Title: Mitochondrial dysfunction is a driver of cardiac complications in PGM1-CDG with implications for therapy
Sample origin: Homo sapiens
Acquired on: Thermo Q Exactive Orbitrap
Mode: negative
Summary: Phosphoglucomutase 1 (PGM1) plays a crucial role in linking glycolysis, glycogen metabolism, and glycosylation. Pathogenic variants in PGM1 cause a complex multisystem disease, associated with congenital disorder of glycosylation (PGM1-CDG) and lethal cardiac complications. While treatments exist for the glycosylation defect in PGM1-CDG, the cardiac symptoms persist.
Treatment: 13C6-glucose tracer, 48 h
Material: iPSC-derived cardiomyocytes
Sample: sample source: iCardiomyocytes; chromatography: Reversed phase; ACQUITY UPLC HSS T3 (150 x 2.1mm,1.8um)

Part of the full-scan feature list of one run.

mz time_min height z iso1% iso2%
212.070 30.83 4.6e5 - - -
572.436 30.83 4.6e5 - - -
336.374 30.84 4.4e6 - - -
599.656 30.84 1.4e6 - - -
376.321 30.84 1.1e6 1 27 -
288.372 30.84 5.8e5 - - -
299.259 30.84 5.2e5 - - -
346.238 30.84 4.6e5 - - -
254.330 30.85 1.6e6 - - -
335.367 30.85 1.5e6 - - -
254.479 30.85 1.3e6 - - -
254.414 30.85 1.1e6 - - -
893.648 30.85 9.0e5 1 43 -
576.648 30.85 6.2e5 - - -
445.320 30.85 6.0e5 - - -
609.669 30.85 5.8e5 - - -
253.322 30.85 5.2e5 - - -
280.158 30.85 4.6e5 - - -
255.381 30.86 1.2e6 - - -
537.586 30.86 5.1e5 - - -
408.312 30.86 4.7e5 - - -
648.727 30.86 4.6e5 - - -
521.591 30.86 4.4e5 - - -
253.372 30.87 3.3e6 - - -
254.383 30.87 3.1e6 - - -
253.821 30.87 8.4e5 - - -
254.408 30.87 8.4e5 - - -
253.377 30.87 6.9e5 - - -
253.194 30.87 5.6e5 - - -
271.228 30.87 4.5e5 - - -
227.202 30.88 5.6e6 - - -
254.351 30.88 7.5e5 - - -
578.533 30.88 7.2e5 - - -
284.259 30.88 4.7e5 - - -
191.020 30.88 4.5e5 - - -
85.030 30.88 4.4e5 - - -
253.358 30.89 3.9e6 - - -
254.924 30.89 8.3e5 - - -
482.580 30.89 5.5e5 - - -
212.070 30.89 5.0e5 - - -
254.379 30.91 9.2e6 1 7 -
255.381 30.91 1.4e6 - - -
253.376 30.91 8.2e5 - - -
442.365 30.91 4.5e5 - - -
559.423 30.91 4.4e5 - - -
353.269 30.92 1.3e6 - - -
253.374 30.92 1.3e6 - - -
573.623 30.92 5.9e5 - - -
213.075 30.92 5.6e5 - - -
318.243 30.92 1.1e7 1 22 -
254.378 30.92 7.4e6 1 9 -
367.285 30.94 7.8e5 - - -
455.422 30.94 6.7e5 - - -
650.519 30.94 6.6e5 1 40 -
301.217 30.95 1.0e6 1 24 -
130.944 30.96 1.4e7 - - -
100.934 30.96 6.0e6 - - -
73.030 30.96 1.9e6 - - -
643.676 30.96 1.2e6 1 38 -
485.360 30.96 6.0e5 - - -
642.669 30.96 5.3e5 - - -
284.223 30.96 4.5e5 - - -
226.145 30.97 1.5e7 - - -
558.421 30.97 9.4e5 - - -
481.332 30.97 5.9e5 - - -
227.202 30.98 5.0e6 1 15 -
388.296 30.98 2.2e6 1 29 -
455.349 30.98 8.2e5 1 30 -
424.273 30.98 5.2e5 - - -
448.318 30.99 3.0e6 1 30 -
89.025 31.00 2.5e6 - - -
75.009 31.00 2.2e6 - - -
142.087 31.00 4.4e5 - - -
414.286 31.02 4.9e5 - - -
397.307 31.03 1.6e6 1 23 -
469.402 31.03 4.8e5 - - -
277.217 31.03 4.5e5 - - -
130.944 31.06 1.1e7 - - -
339.301 31.06 2.3e6 1 23 -
299.201 31.06 4.7e5 - - -
323.153 31.08 9.8e5 - - -
378.337 31.09 8.4e6 1 25 3
415.318 31.09 5.5e6 - - -
355.296 31.09 4.2e6 1 23 -
424.343 31.09 1.4e6 1 28 -
454.365 31.09 7.2e5 1 21 -
394.344 31.09 6.7e5 1 27 -
443.349 31.09 6.5e5 1 22 -
414.314 31.10 1.6e6 - - -
415.354 31.10 8.0e5 - - -
416.311 31.10 5.1e5 - - -
481.402 31.11 1.2e6 1 29 -
530.371 31.13 6.2e5 - - -
383.174 31.14 4.1e6 - - -
578.491 31.14 6.3e5 - - -
425.302 31.14 4.9e5 - - -
760.667 31.15 7.3e5 1 24 -
125.097 31.15 5.1e5 - - -
130.944 31.15 1.1e7 - - -
87.045 31.16 1.6e7 - - -
806.734 31.16 4.7e5 - - -
509.395 31.16 4.5e5 - - -
254.249 31.17 3.5e6 1 17 -
759.664 31.17 1.6e6 - - -
773.680 31.17 5.3e5 1 63 -
484.376 31.17 4.5e5 - - -
110.976 31.18 1.3e6 - - -
314.270 31.18 8.5e5 1 24 -
253.217 31.19 8.5e6 1 16 -
172.966 31.20 4.5e5 - - -
439.318 31.22 1.3e6 1 28 -
212.071 31.24 4.7e5 - - -
411.323 31.25 8.1e5 1 23 -
447.344 31.25 7.5e5 1 22 -
454.354 31.25 6.8e5 1 29 -
556.387 31.26 1.8e6 1 27 8
130.944 31.27 1.2e7 - - -
87.009 31.27 2.8e6 - - -
269.260 31.29 4.9e5 - - -
395.364 31.30 1.5e6 1 25 -
332.259 31.30 4.6e5 - - -
431.341 31.31 1.1e6 1 24 35
220.207 31.31 7.3e5 - - -
341.280 31.31 6.1e5 1 29 -
532.390 31.31 5.1e5 1 36 33
130.944 31.32 1.1e7 - - -
455.386 31.32 9.8e6 1 30 4
238.218 31.32 8.6e5 1 16 -
346.286 31.33 6.9e5 - - -
556.434 31.33 6.5e5 1 37 -
130.944 31.36 1.0e7 - - -
387.322 31.36 5.4e6 1 23 -
267.244 31.36 1.7e6 1 18 -
327.301 31.36 6.1e5 1 21 -
363.278 31.36 4.7e5 - - -
270.399 31.37 1.9e6 1 17 -
327.232 31.37 1.1e6 1 24 -
269.393 31.37 5.8e5 - - -
433.321 31.38 5.6e5 1 27 37
467.350 31.42 1.0e6 - - -
475.355 31.42 4.5e5 - - -
170.119 31.43 2.5e6 1 11 -
196.171 31.44 5.9e5 - - -
469.438 31.45 6.0e5 1 30 -
462.334 31.46 6.4e6 1 27 4
402.313 31.46 4.3e6 1 25 3
241.217 31.46 3.9e6 1 16 -
407.328 31.46 9.5e5 1 26 -
346.286 31.46 7.6e5 - - -
394.352 31.46 7.2e5 - - -
438.290 31.46 6.0e5 1 24 30
518.371 31.47 5.0e5 1 27 -
369.276 31.48 1.4e6 1 22 -
326.270 31.49 1.8e6 1 21 -
425.338 31.49 1.0e6 1 26 -
498.355 31.50 4.8e5 - - -
386.291 31.51 1.2e6 1 20 -
303.233 31.52 2.8e6 1 20 -
337.286 31.54 2.5e6 1 22 -
457.365 31.55 2.5e6 1 26 -
335.270 31.56 1.5e6 1 23 -
409.344 31.57 6.5e5 1 31 -
354.312 31.57 5.7e5 1 21 -
469.365 31.58 2.3e6 1 26 -
283.239 31.58 1.3e6 1 19 -
414.334 31.58 1.2e6 1 28 -
481.402 31.60 1.5e6 1 32 -
484.376 31.61 5.9e5 1 29 -
279.233 31.62 1.4e7 1 19 2
115.921 31.64 1.7e7 - - -
130.944 31.64 9.5e6 - - -
331.267 31.64 6.9e6 - - -
114.093 31.64 1.6e6 - - -
611.509 31.64 5.1e5 1 44 -
115.921 31.67 1.5e7 - - -
87.045 31.68 1.7e7 - - -
471.381 31.69 5.7e5 1 26 -
87.045 31.70 1.7e7 - - -
254.371 31.70 5.6e6 - - -
413.291 31.70 1.5e6 1 25 -
459.381 31.70 9.1e5 1 27 -
695.312 31.71 1.1e7 1 36 8
711.307 31.72 5.0e5 1 39 -
346.286 31.73 9.4e5 - - -
279.244 31.77 9.9e5 1 18 -
447.344 31.77 4.9e5 1 25 -
354.264 31.80 5.0e5 1 25 -
267.233 31.81 5.2e5 - - -
355.296 31.82 4.4e6 1 22 -
130.944 31.84 1.1e7 - - -
393.294 31.84 4.9e5 - - -
158.119 31.85 7.5e6 - - -
441.370 31.85 1.2e6 - - -
445.321 31.85 4.6e5 - - -
441.334 31.86 4.4e5 - - -
381.348 31.87 1.5e6 1 25 -
583.353 31.88 1.1e6 - - -
487.376 31.88 9.7e5 1 27 -
419.320 31.89 4.8e5 - - -
314.270 31.90 6.0e5 1 21 -
212.080 31.91 4.6e5 - - -
158.119 31.94 7.0e6 1 10 -
329.248 31.94 8.8e5 1 23 -
426.370 31.94 4.6e5 - - -
486.392 31.95 9.7e5 1 27 -
130.944 31.96 1.1e7 - - -
455.422 31.96 6.6e5 - - -
286.427 31.97 3.9e6 1 16 -
457.401 31.97 2.4e6 - - -
285.421 31.97 1.3e6 - - -
158.119 31.98 7.4e6 - - -
108.996 31.98 1.7e6 - - -
331.267 31.98 7.9e6 1 17 4
346.286 31.98 1.1e6 - - -
393.348 31.99 3.6e6 1 24 -
439.318 31.99 2.1e6 1 27 -
453.370 31.99 1.4e6 1 28 -
328.285 32.00 4.5e5 - - -
473.360 32.02 6.6e5 1 28 -
427.354 32.03 4.6e5 1 37 -
115.921 32.04 1.6e7 - - -
337.322 32.05 4.8e6 1 21 -
397.344 32.05 9.0e5 - - -
536.444 32.05 4.5e5 - - -
257.239 32.06 9.9e5 - - -
87.009 32.07 2.2e6 - - -
367.244 32.07 1.5e6 1 18 -
346.286 32.07 9.1e5 - - -
381.259 32.08 6.5e5 1 17 -
87.045 32.09 1.7e7 - - -
443.386 32.09 8.7e5 - - -
587.509 32.10 3.6e6 1 38 7
601.524 32.10 1.1e6 1 45 -
315.254 32.10 4.9e5 1 21 -
511.474 32.11 1.4e6 1 34 -
701.594 32.11 6.3e5 1 58 -
481.331 32.11 5.2e5 1 23 -
337.236 32.12 8.2e5 1 22 -
212.080 32.12 4.8e5 - - -
558.403 32.13 5.0e5 - - -
115.921 32.14 1.5e7 - - -
212.070 32.14 5.3e5 - - -
130.944 32.15 1.1e7 - - -
499.331 32.16 8.6e5 - - -
526.460 32.16 7.7e5 1 38 -
369.241 32.16 5.9e5 - - -
523.376 32.17 1.6e6 1 34 -
888.556 32.17 1.2e6 - - -
425.338 32.19 8.6e5 1 26 -
212.071 32.19 5.0e5 - - -
393.294 32.19 4.4e5 - - -
890.563 32.20 5.8e5 1 72 48
885.546 32.21 8.5e5 1 54 -
212.070 32.21 4.9e5 - - -
532.386 32.22 1.2e6 1 30 -
539.371 32.22 5.7e5 - - -
75.009 32.23 1.4e6 - - -
326.270 32.23 9.2e5 1 19 -
305.248 32.25 9.9e5 1 22 -
346.286 32.25 7.8e5 - - -
889.560 32.28 6.3e5 - - -
299.270 32.31 8.1e5 - - -
346.286 32.31 7.8e5 - - -
432.385 32.32 1.2e6 1 32 -
75.009 32.32 8.8e5 - - -
311.295 32.33 9.6e5 1 26 -
115.921 32.35 1.4e7 - - -
346.286 32.38 9.4e5 - - -
339.301 32.39 7.8e5 1 26 -
417.333 32.39 6.8e5 1 26 27
346.286 32.42 9.8e5 - - -
531.475 32.42 6.1e5 1 35 -
469.438 32.42 5.3e5 1 32 -
536.444 32.43 6.1e5 1 32 -
613.524 32.43 5.3e5 1 38 -
281.248 32.44 1.7e7 1 19 2
457.401 32.45 9.7e6 1 28 5
325.322 32.45 7.4e5 1 24 -
433.357 32.45 6.7e5 1 27 35
473.397 32.45 5.2e5 1 33 -
130.944 32.46 9.1e6 - - -
469.402 32.47 2.1e6 1 29 -
401.338 32.50 2.2e6 1 22 -
341.317 32.50 1.4e6 1 22 -
115.921 32.51 1.4e7 - - -
438.359 32.52 4.1e6 1 28 4
98.061 32.52 4.4e5 - - -
378.337 32.53 1.3e6 - - -
455.422 32.54 1.2e6 1 27 -
534.465 32.54 1.1e6 1 32 -
353.317 32.55 5.1e6 1 22 3
130.944 32.56 9.3e6 - - -
346.286 32.56 1.1e6 - - -
329.199 32.56 5.9e5 1 22 -
415.306 32.57 1.6e6 1 28 -
269.248 32.57 1.5e6 1 20 -
454.354 32.57 7.4e5 1 32 -
394.333 32.58 8.7e5 1 24 -
212.070 32.58 5.3e5 - - -
212.071 32.59 4.6e5 - - -
463.328 32.61 1.1e6 - - -
537.392 32.66 4.1e6 1 31 -
553.387 32.66 2.3e6 1 33 -
513.347 32.66 1.5e6 1 34 32
492.406 32.66 8.7e5 1 31 -
487.376 32.66 7.5e5 1 33 -
152.036 32.66 5.0e5 - - -
115.921 32.69 1.6e7 - - -
395.364 32.69 5.3e6 1 24 -
431.341 32.69 1.1e6 1 22 -
539.371 32.69 4.6e5 - - -
455.386 32.70 4.5e6 1 25 3
346.286 32.72 1.1e6 - - -
115.921 32.77 1.5e7 - - -
527.463 32.79 4.5e5 - - -
115.921 32.79 1.4e7 - - -
346.286 32.79 1.1e6 - - -
123.012 32.79 9.5e5 - - -
130.944 32.80 8.9e6 - - -
465.407 32.80 4.4e5 1 34 -
424.391 32.81 7.8e5 - - -
335.270 32.84 9.9e5 1 18 -
279.244 32.84 9.7e5 1 17 -
457.365 32.84 5.9e5 - - -
87.045 32.85 1.7e7 - - -
346.286 32.86 1.1e6 - - -
466.438 32.88 5.3e5 1 27 -
212.071 32.88 5.0e5 - - -
212.080 32.89 4.8e5 - - -
393.294 32.91 4.5e5 - - -
346.286 32.97 1.2e6 - - -
112.002 32.99 6.9e5 - - -
115.921 33.01 1.5e7 - - -
526.460 33.02 1.3e6 - - -
469.438 33.03 1.4e6 1 31 -
705.553 33.04 6.4e5 - - -
75.009 33.05 9.0e5 - - -
411.359 33.08 5.9e5 - - -
471.381 33.09 7.8e5 1 25 -
346.286 33.16 1.2e6 - - -
469.365 33.17 6.0e5 1 32 -
697.439 33.18 6.3e5 - - -
115.921 33.22 1.5e7 - - -
75.009 33.22 9.2e5 - - -
87.045 33.24 1.6e7 - - -
405.304 33.26 1.1e7 1 21 -
506.380 33.26 1.5e6 - - -
212.070 33.27 5.5e5 - - -
528.475 33.29 3.2e6 - - -
115.921 33.30 1.7e7 - - -
130.944 33.30 9.9e6 - - -
429.370 33.30 1.4e6 1 24 -
468.454 33.30 1.1e6 1 31 -
140.108 33.31 4.6e5 - - -
504.431 33.33 4.4e5 1 29 -
529.479 33.34 9.6e5 - - -
492.406 33.34 8.6e5 1 30 -
505.375 33.36 5.1e6 - - -
123.012 33.36 9.5e5 - - -
115.921 33.37 1.6e7 - - -
345.282 33.37 6.6e6 - - -
445.354 33.37 1.7e6 - - -
212.071 33.38 5.7e5 - - -
392.364 33.43 2.2e6 1 24 -
509.433 33.43 5.3e5 - - -
452.386 33.44 3.5e6 1 29 4
841.500 33.44 4.8e5 1 51 -
75.009 33.45 1.0e6 - - -
346.286 33.48 1.2e6 1 11 -
556.471 33.48 4.5e5 - - -
212.070 33.50 5.4e5 - - -
75.009 33.54 1.2e6 - - -
212.070 33.60 5.4e5 - - -
115.921 33.61 1.6e7 - - -
564.476 33.62 6.1e5 1 36 -
130.944 33.63 9.7e6 - - -
615.540 33.65 7.1e5 1 49 -
346.286 33.66 1.2e6 - - -
156.013 33.67 3.3e6 - - -
570.523 33.67 4.9e5 1 35 -
365.267 33.67 4.6e5 - - -
212.071 33.67 5.2e5 - - -
115.921 33.70 1.7e7 - - -
346.286 33.70 1.1e6 1 11 -
75.009 33.70 8.8e5 - - -
214.071 33.78 3.5e6 - - -
212.081 33.78 5.3e5 - - -
408.348 33.81 7.4e5 1 33 -
115.921 33.83 1.4e7 - - -
453.370 33.84 5.3e5 1 26 -
141.017 33.87 8.2e6 - - -
75.009 33.90 9.3e5 - - -
141.017 33.93 8.8e6 - - -
212.070 33.93 5.3e5 - - -
542.455 33.95 5.0e5 - - -
115.921 33.98 1.6e7 - - -
346.286 33.98 7.2e5 - - -
130.944 34.00 8.6e6 - - -
141.017 34.04 1.1e7 - - -
554.447 34.05 5.6e5 1 42 -
